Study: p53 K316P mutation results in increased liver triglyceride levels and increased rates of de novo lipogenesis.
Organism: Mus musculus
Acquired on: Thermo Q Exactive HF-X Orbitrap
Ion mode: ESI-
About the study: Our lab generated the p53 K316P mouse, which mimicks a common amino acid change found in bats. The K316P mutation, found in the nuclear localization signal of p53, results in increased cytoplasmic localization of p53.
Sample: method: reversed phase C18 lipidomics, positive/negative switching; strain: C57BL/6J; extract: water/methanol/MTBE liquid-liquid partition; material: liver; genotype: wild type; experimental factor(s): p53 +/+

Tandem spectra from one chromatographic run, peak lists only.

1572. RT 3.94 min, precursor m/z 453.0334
Masse 143.0106, Int. 24.54
Masse 213.0141, Int. 48.07
Masse 218.9663, Int. 13.70
Masse 218.9874, Int. 18.86
Masse 255.2338, Int. 22.95
Masse 260.0488, Int. 9.03
Masse 453.0351, Int. 100.00

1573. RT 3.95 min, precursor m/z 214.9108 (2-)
Masse 52.3994, Int. 10.88
Masse 54.2240, Int. 11.32
Masse 59.7311, Int. 11.15
Masse 60.7315, Int. 17.75
Masse 75.3794, Int. 12.11
Masse 86.4172, Int. 10.93
Masse 122.8934, Int. 87.57
Masse 125.8724, Int. 31.88
Masse 128.9952, Int. 27.32
Masse 153.1282, Int. 13.28
Masse 157.8626, Int. 17.12
Masse 166.9919, Int. 61.07
Masse 174.9995, Int. 13.49
Masse 186.8970, Int. 76.50
Masse 194.9875, Int. 100.00
Masse 205.6781, Int. 12.10
Masse 211.6967, Int. 12.34
Masse 216.7108, Int. 34.29

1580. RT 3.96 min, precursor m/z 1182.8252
Masse 197.1282, Int. 32.13
Masse 217.1780, Int. 100.00
Masse 253.2955, Int. 25.73
Masse 254.9442, Int. 25.10
Masse 324.6649, Int. 30.30
Masse 457.7404, Int. 30.25
Masse 530.1604, Int. 26.93
Masse 840.8820, Int. 30.49

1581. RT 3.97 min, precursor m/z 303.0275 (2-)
Masse 60.6899, Int. 17.79
Masse 77.2148, Int. 13.44
Masse 79.9562, Int. 13.09
Masse 89.2364, Int. 12.50
Masse 97.2881, Int. 13.53
Masse 128.6290, Int. 13.44
Masse 150.4797, Int. 13.87
Masse 198.8598, Int. 13.18
Masse 216.9893, Int. 25.51
Masse 217.4646, Int. 45.34
Masse 217.4858, Int. 14.43
Masse 254.9840, Int. 18.40
Masse 257.0215, Int. 100.00
Masse 262.9919, Int. 24.65
Masse 274.7867, Int. 13.13
Masse 282.9807, Int. 22.44

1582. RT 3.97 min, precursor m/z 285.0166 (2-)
Masse 58.9929, Int. 10.70
Masse 60.6887, Int. 11.83
Masse 61.2892, Int. 8.42
Masse 124.9114, Int. 9.84
Masse 161.0023, Int. 8.73
Masse 216.9894, Int. 26.03
Masse 217.4686, Int. 24.27
Masse 244.9823, Int. 18.57
Masse 257.0209, Int. 100.00
Masse 264.9899, Int. 32.57
Masse 295.1009, Int. 9.09
Masse 302.3910, Int. 8.48

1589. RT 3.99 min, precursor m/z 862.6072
Masse 60.9029, Int. 21.80
Masse 67.0872, Int. 12.43
Masse 122.0017, Int. 13.71
Masse 213.0137, Int. 26.37
Masse 215.1249, Int. 100.00
Masse 238.0311, Int. 13.85
Masse 392.6824, Int. 15.04
Masse 481.2073, Int. 16.26
Masse 500.6642, Int. 14.09

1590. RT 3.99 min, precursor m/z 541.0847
Masse 60.9010, Int. 22.60
Masse 118.9362, Int. 10.22
Masse 133.8798, Int. 12.27
Masse 195.0243, Int. 14.53
Masse 213.0150, Int. 60.01
Masse 215.1161, Int. 100.00
Masse 219.8393, Int. 12.56
Masse 255.2320, Int. 20.87
Masse 274.9394, Int. 11.13
Masse 306.0695, Int. 13.38
Masse 319.6934, Int. 12.84
Masse 360.0756, Int. 11.95
Masse 384.9742, Int. 12.79
Masse 497.0952, Int. 83.94

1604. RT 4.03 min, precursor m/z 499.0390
Masse 60.8936, Int. 21.39
Masse 279.0784, Int. 19.45
Masse 297.3513, Int. 21.63
Masse 331.3511, Int. 22.64
Masse 418.9813, Int. 21.95
Masse 453.0302, Int. 100.00

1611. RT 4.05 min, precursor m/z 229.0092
Masse 229.0091, Int. 100.00

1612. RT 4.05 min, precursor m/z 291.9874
Masse 156.0722, Int. 3.53
Masse 228.0251, Int. 100.00
Masse 236.1335, Int. 2.86
Masse 291.9875, Int. 90.19

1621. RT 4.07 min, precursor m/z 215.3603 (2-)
Masse 60.9919, Int. 21.96
Masse 60.9951, Int. 22.79
Masse 66.0954, Int. 13.24
Masse 69.2828, Int. 15.57
Masse 113.5055, Int. 16.00
Masse 122.8933, Int. 100.00
Masse 125.8723, Int. 60.83
Masse 128.9948, Int. 30.28
Masse 157.8621, Int. 16.74
Masse 166.9917, Int. 45.78
Masse 186.8971, Int. 67.02
Masse 194.9873, Int. 97.07
Masse 195.0053, Int. 23.21
Masse 197.1180, Int. 20.02
Masse 205.5267, Int. 14.88
Masse 218.9465, Int. 17.78

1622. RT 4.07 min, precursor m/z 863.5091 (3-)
Masse 435.0237, Int. 100.00
Masse 650.0638, Int. 85.31
